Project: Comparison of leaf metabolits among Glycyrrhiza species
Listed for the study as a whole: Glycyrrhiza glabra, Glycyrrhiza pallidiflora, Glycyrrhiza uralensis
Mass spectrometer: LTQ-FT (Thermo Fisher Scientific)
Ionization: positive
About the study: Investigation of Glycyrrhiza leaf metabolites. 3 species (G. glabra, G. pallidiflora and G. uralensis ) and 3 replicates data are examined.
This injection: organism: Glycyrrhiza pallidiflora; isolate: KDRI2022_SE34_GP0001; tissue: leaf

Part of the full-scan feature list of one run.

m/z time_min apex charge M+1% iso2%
379.038 13.66 1.9e4 - - -
297.094 13.66 1.9e4 - - -
358.162 13.71 2.6e4 1 15 -
358.168 13.71 2.1e4 1 36 -
358.171 13.74 9.7e4 1 19 -
383.145 13.74 9.0e4 1 22 -
363.117 13.74 3.8e4 1 14 -
703.264 13.74 3.7e4 1 42 -
309.998 13.74 3.7e4 - - -
377.042 13.76 3.0e4 - - -
282.155 13.90 4.8e4 1 11 -
287.110 13.90 4.7e4 - - -
803.244 13.93 2.7e4 1 32 -
377.042 13.95 2.9e4 1 8 -
380.032 13.98 4.6e4 1 22 -
335.131 13.98 2.1e4 - - -
798.289 13.98 2.0e4 1 33 -
380.032 14.06 4.1e4 - - -
319.136 14.11 4.6e4 1 13 -
348.129 14.19 8.1e4 - - -
353.084 14.19 6.1e4 1 17 -
379.038 14.19 1.9e4 - - -
235.181 14.38 6.3e4 - - -
801.229 14.38 3.3e4 1 37 -
796.273 14.38 2.5e4 1 31 -
325.140 14.45 2.4e4 - - -
380.032 14.47 3.9e4 1 23 19
377.042 14.47 2.8e4 - - -
379.039 14.47 2.0e4 - - -
803.244 14.50 3.6e4 1 30 -
235.181 14.52 6.1e4 - - -
798.289 14.52 2.5e4 1 36 -
380.032 14.55 5.0e4 1 18 15
376.029 14.55 3.4e4 - - -
379.038 14.55 2.2e4 - - -
235.181 14.57 7.3e4 - - -
309.998 14.57 4.1e4 - - -
319.136 14.57 2.3e4 - - -
379.039 14.64 2.2e4 - - -
377.042 14.71 3.1e4 - - -
314.181 14.78 2.4e4 - - -
319.136 14.81 5.5e4 1 14 -
611.140 14.83 3.6e4 1 42 -
611.288 14.83 1.8e4 - - -
235.181 14.85 6.5e4 1 21 -
309.999 14.90 3.5e4 1 16 -
377.042 14.95 2.9e4 - - -
379.039 14.95 2.0e4 - - -
377.042 15.07 2.7e4 - - -
379.039 15.07 2.1e4 - - -
309.998 15.26 3.7e4 1 17 -
377.041 15.26 2.7e4 - - -
235.181 15.29 5.4e4 - - -
380.032 15.31 4.5e4 - - -
377.042 15.34 2.8e4 - - -
287.110 15.34 2.6e4 - - -
282.155 15.36 1.9e4 - - -
611.140 15.43 8.5e4 1 42 8
380.032 15.46 4.5e4 1 21 17
633.122 15.46 2.7e4 1 25 -
379.039 15.48 2.3e4 - - -
377.042 15.50 3.1e4 - - -
309.998 15.53 3.8e4 - - -
289.126 15.53 2.7e4 1 13 -
298.150 15.65 2.8e4 - - -
303.105 15.65 2.6e4 - - -
379.039 15.65 2.1e4 - - -
399.126 15.67 2.2e4 - - -
235.181 15.74 5.6e4 - - -
308.001 15.77 3.5e4 1 17 -
354.176 15.77 2.0e4 - - -
379.038 15.79 2.1e4 - - -
235.180 15.91 7.0e4 - - -
301.126 15.93 5.1e4 1 17 -
377.042 15.93 3.0e4 - - -
296.170 15.93 2.0e4 - - -
235.181 15.96 7.4e4 - - -
347.131 15.96 5.4e4 1 13 -
325.149 15.96 2.2e4 - - -
380.032 15.98 4.9e4 - - -
342.176 15.98 3.8e4 1 12 -
395.059 15.98 2.9e4 - - -
379.039 15.98 2.1e4 1 15 -
235.180 16.00 7.3e4 - - -
325.090 16.03 2.2e4 - - -
390.103 16.05 2.1e4 - - -
235.181 16.08 6.7e4 1 10 -
395.059 16.08 3.2e4 1 17 -
309.999 16.17 3.2e4 1 19 -
867.199 16.29 2.9e4 1 46 -
867.165 16.29 1.9e4 1 49 12
380.032 16.31 4.0e4 - - -
889.197 16.36 2.0e4 - - -
309.998 16.41 3.9e4 - - -
538.156 16.41 1.9e4 - - -
395.059 16.43 3.1e4 1 18 -
379.039 16.43 2.2e4 - - -
235.181 16.46 7.9e4 - - -
380.032 16.50 4.5e4 - - -
301.126 16.60 1.9e4 - - -
235.181 16.64 6.9e4 1 20 -
449.224 16.64 6.0e4 1 22 -
309.998 16.64 3.4e4 - - -
271.188 16.67 1.9e4 - - -
377.042 16.74 2.9e4 - - -
235.181 16.76 7.7e4 - - -
379.039 16.76 2.5e4 1 15 -
361.140 16.76 2.1e4 - - -
867.198 16.78 3.7e4 1 72 -
889.197 16.81 3.4e4 1 48 15
433.168 16.84 3.7e4 1 12 -
867.165 16.84 3.3e4 1 59 15
315.105 16.84 1.9e4 - - -
428.213 16.86 1.8e4 - - -
380.032 16.91 4.2e4 1 29 -
621.143 16.94 3.2e4 1 23 -
599.161 16.94 2.0e4 1 38 -
377.042 16.96 3.0e4 1 13 -
235.181 16.99 6.0e4 - - -
380.032 17.01 5.1e4 1 24 -
235.181 17.10 8.6e4 - - -
315.105 17.10 5.8e4 1 12 -
310.150 17.10 5.8e4 1 10 -
379.039 17.10 2.3e4 - - -
1118.723 17.10 2.2e4 - - -
593.242 17.10 2.1e4 1 34 -
443.116 17.13 2.4e4 - - -
382.171 17.15 4.1e4 1 15 -
235.181 17.17 7.4e4 - - -
404.153 17.17 2.2e4 - - -
379.039 17.22 2.3e4 - - -
377.042 17.27 3.2e4 - - -
220.118 17.32 2.6e4 - - -
520.237 17.34 3.1e4 1 19 -
301.120 17.36 7.0e4 1 13 -
443.116 17.36 2.6e4 - - -
363.096 17.36 2.0e4 - - -
535.299 17.36 2.0e4 - - -
421.134 17.36 1.9e4 - - -
557.281 17.39 9.8e4 1 20 -
301.123 17.39 4.8e4 - - -
261.133 17.39 3.2e4 - - -
296.164 17.39 2.8e4 1 15 -
641.233 17.39 2.2e4 - - -
379.039 17.41 2.5e4 1 14 41
449.224 17.41 2.5e4 1 27 -
1125.686 17.41 2.3e4 - - -
235.181 17.43 7.5e4 - - -
673.195 17.43 3.3e4 1 29 -
373.077 17.46 3.9e4 - - -
390.103 17.50 4.7e4 - - -
767.128 17.50 2.4e4 1 38 -
395.059 17.52 7.8e4 1 16 -
373.077 17.52 4.1e4 - - -
380.032 17.55 4.6e4 1 21 14
379.039 17.55 2.2e4 - - -
449.127 17.69 4.5e4 - - -
617.127 17.69 2.7e4 - - -
444.171 17.71 4.4e4 - - -
235.181 17.76 7.3e4 1 14 -
349.147 17.78 2.7e4 - - -
380.032 17.85 4.7e4 - - -
599.161 17.85 2.2e4 1 38 -
621.143 17.87 3.2e4 1 27 -
581.150 17.87 2.6e4 1 32 -
390.103 17.90 3.6e4 1 16 -
767.129 17.90 2.4e4 1 34 -
449.127 17.92 5.0e4 1 22 -
379.039 17.92 2.5e4 - - -
428.213 17.94 3.4e4 - - -
271.188 17.94 2.0e4 - - -
309.998 18.01 4.3e4 - - -
380.032 18.03 5.0e4 1 22 -
411.186 18.03 4.5e4 1 17 -
379.039 18.03 2.3e4 - - -
469.354 18.03 2.0e4 - - -
235.180 18.06 8.6e4 - - -
617.127 18.06 3.6e4 1 28 -
317.121 18.06 2.4e4 - - -
457.095 18.06 2.2e4 - - -
457.096 18.13 3.7e4 - - -
377.042 18.13 3.3e4 - - -
350.145 18.13 2.5e4 - - -
355.100 18.17 5.0e4 1 16 -
434.172 18.19 2.0e4 - - -
428.213 18.22 9.3e4 1 17 -
317.121 18.24 4.9e4 - - -
312.165 18.24 3.4e4 - - -
373.077 18.24 2.0e4 - - -
411.186 18.26 6.0e4 - - -
433.156 18.26 3.4e4 1 17 -
428.200 18.26 2.1e4 - - -
235.181 18.31 9.0e4 - - -
746.236 18.31 4.9e4 1 36 -
380.032 18.34 4.9e4 - - -
751.191 18.34 3.7e4 1 31 -
457.096 18.43 3.9e4 - - -
319.136 18.45 4.4e4 - - -
271.188 18.47 2.0e4 1 24 -
369.116 18.47 1.8e4 - - -
